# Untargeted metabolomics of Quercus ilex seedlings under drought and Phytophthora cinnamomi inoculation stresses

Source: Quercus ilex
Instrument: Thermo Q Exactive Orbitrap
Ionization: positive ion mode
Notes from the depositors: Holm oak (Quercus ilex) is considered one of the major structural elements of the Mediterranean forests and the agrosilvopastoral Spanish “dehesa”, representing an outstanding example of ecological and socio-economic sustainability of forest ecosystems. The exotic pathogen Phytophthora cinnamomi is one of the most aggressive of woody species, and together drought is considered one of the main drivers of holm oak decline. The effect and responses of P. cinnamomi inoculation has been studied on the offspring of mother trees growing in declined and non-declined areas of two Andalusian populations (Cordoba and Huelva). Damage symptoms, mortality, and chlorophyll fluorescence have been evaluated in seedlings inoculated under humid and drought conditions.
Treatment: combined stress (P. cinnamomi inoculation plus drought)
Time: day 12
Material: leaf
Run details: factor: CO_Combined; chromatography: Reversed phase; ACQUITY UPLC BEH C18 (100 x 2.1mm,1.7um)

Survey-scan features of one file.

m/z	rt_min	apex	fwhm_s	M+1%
247.0145	0.42	7.9e7	2	24
214.9882	0.42	7.5e7	2	20
165.0241	0.42	6.9e7	2	2
200.9727	0.42	6.8e7	2	22
120.9805	0.42	5.5e7	2	-
87.9933	0.42	4.8e7	2	5
151.0084	0.42	4.6e7	2	3
114.9874	0.42	4.5e7	2	12
129.0198	0.42	4.3e7	3	10
120.0219	0.42	4.2e7	2	-
216.9502	0.42	3.8e7	2	11
143.0354	0.42	3.7e7	2	9
161.0291	0.42	3.1e7	2	13
125.9860	0.42	2.9e7	2	4
91.0238	0.42	2.9e7	2	12
148.9754	0.42	2.8e7	2	-
130.9649	0.42	2.8e7	2	-
111.0093	0.42	2.4e7	2	7
230.9658	0.42	2.4e7	2	13
133.9987	0.42	2.2e7	2	10
179.0396	0.42	2.1e7	2	15
162.9910	0.42	2.0e7	2	-
241.9991	0.42	1.8e7	2	26
151.0349	0.42	1.7e7	2	8
156.0138	0.42	1.7e7	2	6
182.9619	0.42	1.5e7	2	19
234.9607	0.42	1.3e7	2	11
286.9581	0.42	1.3e7	3	-
114.0397	0.42	1.3e7	2	-
143.9965	0.42	1.2e7	2	-
86.9925	0.42	3.5e8	3	1
123.0135	0.42	9.6e7	2	1
146.0295	0.42	2.0e7	3	12
122.9242	0.44	7.3e7	1	-
274.8728	0.44	2.1e7	1	-
258.8989	0.44	2.1e7	1	-
213.0744	0.44	1.6e7	1	-
242.9250	0.44	1.3e7	1	-
190.9115	0.44	1.3e7	1	-
90.9764	0.44	1.3e7	1	-
192.9983	0.45	2.1e7	1	-
249.0450	0.45	2.0e7	1	14
104.1067	0.46	1.5e9	2	0
155.0424	0.46	1.1e8	1	4
171.0162	0.46	5.2e7	1	-
266.0916	0.46	2.1e7	1	26
219.0262	0.46	5.6e8	2	6
187.0574	0.46	3.6e8	1	6
175.1186	0.46	2.2e8	3	7
203.0313	0.46	1.4e8	2	6
383.1152	0.46	1.0e8	2	13
105.1101	0.46	8.4e7	2	2
90.0547	0.46	7.5e7	2	3
367.1203	0.46	6.7e7	2	14
274.0890	0.46	2.6e7	1	31
351.1254	0.46	2.5e7	1	-
249.0365	0.46	2.4e7	2	7
189.1341	0.46	1.5e7	2	-
156.0764	0.46	1.5e7	2	-
282.0864	0.46	1.4e7	1	34
203.0522	0.47	9.3e8	2	6
133.0605	0.47	5.9e8	2	4
147.0761	0.47	8.0e7	2	6
85.0281	0.47	7.4e7	1	9
233.0626	0.47	4.7e7	2	9
349.1097	0.47	3.9e7	1	15
365.0841	0.47	3.0e7	2	12
134.0444	0.47	2.5e7	2	5
87.0550	0.47	1.8e7	2	-
181.0701	0.47	1.4e7	3	-
205.0677	0.47	1.4e7	2	-
132.0652	0.47	1.3e7	2	-
148.0601	0.47	3.0e8	2	6
120.0652	0.47	1.1e8	2	4
165.0754	0.47	1.1e8	2	7
130.0496	0.47	1.0e8	2	6
365.1046	0.47	9.8e7	1	12
381.0785	0.47	8.6e7	2	12
295.1130	0.47	8.5e7	2	10
198.0968	0.47	6.0e7	2	6
182.1019	0.47	3.8e7	2	7
261.0364	0.47	2.9e7	2	7
327.1278	0.47	2.8e7	2	13
263.0520	0.47	2.7e7	2	6
270.1177	0.47	2.7e7	2	12
106.0496	0.47	2.6e7	3	4
220.0810	0.47	2.5e7	2	9
134.0808	0.47	2.3e7	2	6
329.1434	0.47	2.3e7	2	14
252.1071	0.47	2.2e7	2	15
102.0547	0.47	2.2e7	2	-
166.0528	0.47	2.1e7	2	-
475.1758	0.47	2.0e7	2	23
222.0966	0.47	1.5e7	3	11
143.0811	0.47	1.4e7	2	-
309.1285	0.47	1.3e7	2	-
234.0966	0.47	1.3e7	2	-
129.0543	0.48	3.6e8	3	6
138.0546	0.48	3.2e8	1	7
127.0387	0.48	2.0e8	2	6
85.0282	0.48	1.6e8	1	4
145.0492	0.48	1.5e8	2	6
325.1122	0.48	9.1e7	1	14
97.0282	0.48	6.8e7	2	5
180.0862	0.48	4.2e7	2	7
282.1177	0.48	3.8e7	2	11
163.0596	0.48	3.4e7	2	7
310.1126	0.48	3.1e7	1	12
109.0281	0.48	3.0e7	3	7
99.0438	0.48	2.8e7	3	6
286.0915	0.48	2.1e7	1	13
204.0862	0.48	2.1e7	3	10
360.1491	0.48	2.0e7	2	12
291.0680	0.48	1.3e7	1	-
83.0489	0.48	3.7e7	4	6
171.0759	0.48	3.2e7	2	-
231.0260	0.48	2.9e7	2	-
160.0964	0.48	2.5e7	3	7
251.0755	0.48	1.7e7	2	-
395.1151	0.48	1.6e7	2	-
146.0808	0.48	1.3e7	4	-
126.0659	0.48	1.3e7	2	-
115.0387	0.48	1.2e7	4	-
116.0703	0.49	9.6e8	2	6
246.0603	0.49	5.7e7	2	9
228.0496	0.49	1.5e7	2	-
136.0615	0.49	2.7e8	2	5
140.0815	0.49	8.7e7	2	7
130.0972	0.49	3.8e7	2	6
229.1541	0.49	3.7e7	2	11
101.0595	0.49	3.6e7	3	6
291.0470	0.49	3.4e7	5	7
95.0489	0.49	3.0e7	4	8
212.1024	0.49	2.0e7	2	10
144.1016	0.49	1.9e7	2	6
146.0920	0.49	1.9e7	2	-
137.0805	0.49	1.7e7	2	-
102.1275	0.49	1.5e7	1	-
146.0444	0.49	1.3e7	2	-
193.0703	0.50	6.7e8	4	8
170.0808	0.50	2.1e8	2	9
111.0438	0.50	1.5e8	4	2
157.0492	0.50	1.5e8	4	7
139.0387	0.50	1.3e8	4	8
147.0649	0.50	9.8e7	4	6
130.0860	0.50	7.8e7	3	6
98.9839	0.50	5.7e7	3	-
175.0597	0.50	4.5e7	4	8
121.0281	0.50	1.7e7	3	8
131.0700	0.50	1.6e7	3	8
152.0702	0.50	1.4e7	2	-
148.0964	0.50	1.4e7	3	8
206.1018	0.50	1.3e7	3	-
127.0151	0.51	2.9e7	1	3
118.0859	0.52	1.4e8	2	6
98.9839	0.52	7.2e7	3	-
127.0152	0.52	3.9e7	2	2
319.0782	0.52	2.8e7	3	10
280.1385	0.52	2.0e7	3	11
174.0757	0.53	3.2e7	4	8
210.0968	0.54	6.8e7	5	7
215.0522	0.54	8.6e7	5	7
215.0158	0.55	2.0e7	4	7
98.9840	0.56	3.7e7	2	-
157.0104	0.58	1.7e7	3	5
130.0496	0.61	1.3e8	4	-
118.0860	0.62	5.0e7	3	-
170.0809	0.72	6.1e7	5	9
130.0497	0.74	1.6e8	7	5
98.9840	0.79	2.7e7	2	-
98.9840	0.82	3.0e7	2	-
182.0809	0.84	7.2e7	15	10
98.9840	0.84	2.9e7	1	-
98.9840	0.86	3.0e7	3	-
98.9840	0.86	2.8e7	1	-
129.0544	0.87	1.7e7	2	7
98.9840	0.90	2.8e7	3	-
129.0544	0.98	1.5e7	3	-
132.1017	1.04	7.6e7	7	7
98.9840	1.06	3.0e7	9	-
98.9840	1.10	2.9e7	5	-
345.0813	1.16	9.4e7	7	15
153.0179	1.16	1.4e7	8	8
367.0631	1.17	1.2e7	10	-
98.9840	1.33	3.2e7	7	-
163.9764	1.39	2.2e7	48	-
98.9840	1.41	3.3e7	2	-
98.9840	1.44	3.2e7	2	-
98.9840	1.52	3.3e7	3	-
98.9840	1.63	3.2e7	2	-
98.9839	1.82	3.1e7	3	-
307.0809	1.85	1.7e7	9	16
166.0860	1.88	5.0e7	9	9
120.0806	1.88	1.5e7	9	8
98.9840	1.94	3.1e7	2	-
98.9840	1.99	3.5e7	3	-
163.9764	2.02	2.5e7	48	-
98.9840	2.13	3.3e7	6	-
98.9840	2.18	3.2e7	4	-
98.9840	2.22	3.2e7	2	-
98.9840	2.24	3.2e7	2	-
98.9840	2.26	3.1e7	2	-
98.9840	2.35	3.3e7	4	-
98.9840	2.38	3.1e7	5	-
98.9840	2.39	3.0e7	2	-
98.9840	2.43	3.0e7	2	-
158.0809	2.49	4.2e7	15	8
163.9763	2.55	2.6e7	28	-
98.9840	2.66	2.7e7	2	-
163.9763	2.76	2.5e7	9	-
163.9763	2.88	2.4e7	3	-
98.9840	2.88	2.7e7	3	-
206.0446	2.88	1.2e7	7	11
98.9840	2.96	2.4e7	1	-
98.9840	2.98	2.5e7	12	-
579.1495	3.06	4.0e7	8	33
188.0703	3.13	7.8e7	4	12
163.9763	3.13	2.3e7	18	-
205.0968	3.14	1.6e8	4	11
98.9840	3.19	2.3e7	5	-
579.1495	3.23	6.6e7	3	33
98.9840	3.35	2.4e7	9	-
163.9763	3.35	2.2e7	12	-
98.9839	3.39	2.2e7	2	-
114.0911	3.43	5.3e7	3	7
313.0676	3.49	2.3e7	4	16
291.0858	3.49	1.2e9	5	16
139.0386	3.49	5.4e7	5	7
213.1117	3.49	1.4e7	4	11
289.0703	3.50	3.2e7	5	15
334.1279	3.50	3.1e7	4	18
306.0966	3.50	1.8e7	5	17
311.0520	3.50	1.7e7	5	18
123.0436	3.50	1.3e7	3	-
147.0437	3.52	1.6e7	5	9
98.9839	3.53	1.8e7	3	-
98.9840	3.67	2.2e7	13	-
130.1589	3.74	3.1e7	3	8
190.0496	3.77	5.5e7	3	11
98.9840	3.77	2.2e7	4	-
163.9763	3.77	2.1e7	166	-
98.9840	3.83	2.0e7	2	-
205.1222	3.83	2.0e7	3	14
98.9840	3.90	2.1e7	3	-
265.1432	3.96	2.0e7	3	17
199.0575	3.97	1.7e7	3	8
386.1595	4.04	3.6e7	4	-
98.9840	4.04	2.1e7	8	-
98.9840	4.10	2.0e7	7	-
386.1593	4.13	9.2e7	3	23
302.1230	4.13	1.3e7	2	14
403.1569	4.14	1.6e7	3	15
197.0806	4.15	1.3e7	3	11
98.9840	4.18	1.9e7	2	-
579.1488	4.19	1.3e7	3	32
98.9840	4.22	1.9e7	3	-
509.1836	4.24	3.7e7	3	21
98.9840	4.29	2.0e7	46	-
375.1258	4.31	4.2e7	3	15
479.1731	4.35	5.3e7	3	20
116.9857	4.40	1.7e7	55	-
227.0911	4.41	1.4e7	3	12
116.9857	4.45	1.7e7	8	-
346.1492	4.49	1.9e7	3	16
351.1046	4.49	3.1e7	3	16
375.1256	4.53	2.1e7	3	15
249.1118	4.53	1.7e7	2	14
493.1885	4.55	3.6e7	3	21
153.1271	4.58	1.3e7	3	10
211.1301	4.58	1.2e7	3	10
227.1250	4.60	1.7e7	2	10
219.1013	4.60	1.6e7	3	13
279.1199	4.63	1.0e8	3	14
257.1380	4.63	5.1e7	3	14
209.1145	4.65	2.1e7	3	12
116.9857	4.65	1.7e7	5	-
227.1250	4.66	1.7e7	3	10
225.1093	4.69	1.8e7	3	10
185.1169	4.69	1.5e7	3	11
116.9857	4.69	1.8e7	5	-
209.1533	4.71	2.0e7	3	14
207.1377	4.71	5.1e7	3	14
189.1270	4.72	1.3e8	3	14
409.1828	4.72	4.9e7	3	21
225.1482	4.72	3.0e7	3	14
463.1777	4.72	1.8e7	3	21
197.0806	4.78	2.0e7	3	11
395.0943	4.78	2.0e7	3	17
105.0333	4.78	1.3e7	3	9
493.1887	4.79	5.9e7	3	21
151.1115	4.81	1.3e7	3	10
209.1145	4.81	4.7e7	3	11
116.9857	4.81	1.9e7	3	-
116.9857	4.84	1.9e7	2	-
185.0806	4.85	2.8e7	3	10
116.9857	4.88	1.9e7	5	-
211.1302	4.90	2.1e7	3	10
223.0937	4.92	2.0e7	2	11
213.1118	4.94	3.3e7	2	12
235.0937	4.94	2.2e7	2	12
307.1147	4.94	1.2e7	3	15
215.1751	4.96	3.5e7	3	12
237.1570	4.96	2.4e7	3	10
209.1145	4.97	8.6e7	3	11
151.1115	4.97	3.1e7	3	11
169.1220	4.97	2.2e7	3	11
433.1308	4.97	1.3e7	3	18
133.1009	4.98	1.8e7	3	10
123.1166	4.98	1.5e7	3	9
419.1516	5.00	1.7e7	2	18
116.9857	5.00	2.1e7	5	-
172.1328	5.03	1.4e7	5	10
463.1777	5.03	1.3e7	3	19
211.1301	5.05	2.0e7	3	10
249.1117	5.05	3.4e7	3	15
287.1484	5.07	2.2e7	2	15
113.0594	5.07	1.7e7	1	-
309.1303	5.07	6.0e7	3	16
207.1376	5.08	1.2e9	3	14
247.1300	5.08	4.6e8	3	14
149.0958	5.08	7.8e7	3	11
135.1165	5.08	7.7e7	3	11
161.1322	5.08	6.1e7	3	13
163.1114	5.08	5.9e7	3	12
189.1270	5.08	5.5e7	3	13
449.2889	5.08	4.9e7	2	29
225.1480	5.08	4.1e7	3	16
119.0853	5.08	3.2e7	3	11
123.0801	5.08	2.8e7	3	9
95.0853	5.08	2.5e7	2	-
179.1426	5.08	2.2e7	3	14
113.0594	5.08	2.1e7	2	6
165.1270	5.08	1.7e7	3	12
270.2058	5.08	1.4e7	3	19
187.0725	5.09	1.7e7	3	11
107.0489	5.09	1.7e7	3	8
213.0729	5.11	1.7e8	3	8
145.0856	5.11	4.1e7	3	8
208.1176	5.11	1.3e7	3	9
191.0910	5.11	1.3e7	3	9
463.1779	5.12	8.4e7	3	20
116.9856	5.13	2.2e7	9	-
409.1097	5.15	1.6e7	3	17
116.9856	5.16	2.2e7	2	-
197.1170	5.20	2.4e7	3	12
116.9857	5.21	2.1e7	2	-
617.1126	5.24	1.4e7	3	31
371.1670	5.24	1.5e7	3	17
249.1118	5.25	3.6e7	2	15
116.9856	5.28	2.3e7	4	-
197.1169	5.30	1.8e8	3	12
219.0988	5.30	7.2e7	3	12
242.1746	5.30	2.7e7	3	14
116.9856	5.30	2.4e7	2	-
98.9839	5.30	1.6e7	72	-
137.0594	5.33	6.9e7	3	8
217.0832	5.33	5.0e7	3	12
435.0549	5.34	1.2e7	3	21
249.1117	5.35	1.6e7	3	13
475.3249	5.36	5.8e7	3	26
453.3428	5.36	3.1e7	3	25
209.1533	5.36	1.9e7	3	14
503.2092	5.38	4.5e7	3	23
498.2536	5.38	2.3e7	3	24
123.1165	5.38	2.1e7	3	11
425.1774	5.39	1.3e7	3	20
247.1301	5.41	1.2e8	3	14
137.0958	5.41	6.7e7	3	10
107.0853	5.41	4.2e7	3	9
189.1271	5.41	4.2e7	3	13
463.1777	5.41	1.2e7	3	19
207.1377	5.42	5.7e7	3	14
225.1482	5.42	3.2e7	3	14
161.1321	5.42	2.8e7	3	12
135.1165	5.42	2.5e7	3	11
123.0802	5.42	1.6e7	3	8
153.0907	5.42	1.3e7	3	9
116.9856	5.44	2.3e7	8	-
209.1145	5.47	1.5e7	3	11
219.1012	5.52	1.3e7	3	15
116.9856	5.53	2.4e7	4	-
465.1021	5.58	3.2e7	3	22
225.1482	5.58	4.8e7	3	14
135.1165	5.58	3.4e7	3	11
247.1301	5.58	3.3e7	3	14
207.1377	5.58	2.4e7	4	14
116.9856	5.59	2.4e7	3	-
249.1093	5.62	1.6e7	3	12
209.1533	5.63	2.9e7	3	15
116.9856	5.65	2.4e7	3	-
433.1673	5.68	3.2e7	3	18
401.1587	5.68	2.2e7	2	22
243.1699	5.68	1.7e7	3	12
265.1518	5.68	1.5e7	3	12
603.2034	5.68	1.4e7	2	30
571.1985	5.69	1.2e7	3	26
487.2140	5.70	2.1e7	3	22
533.1987	5.73	7.2e7	3	27
493.2059	5.73	2.0e7	3	28
317.1378	5.73	1.2e7	3	19
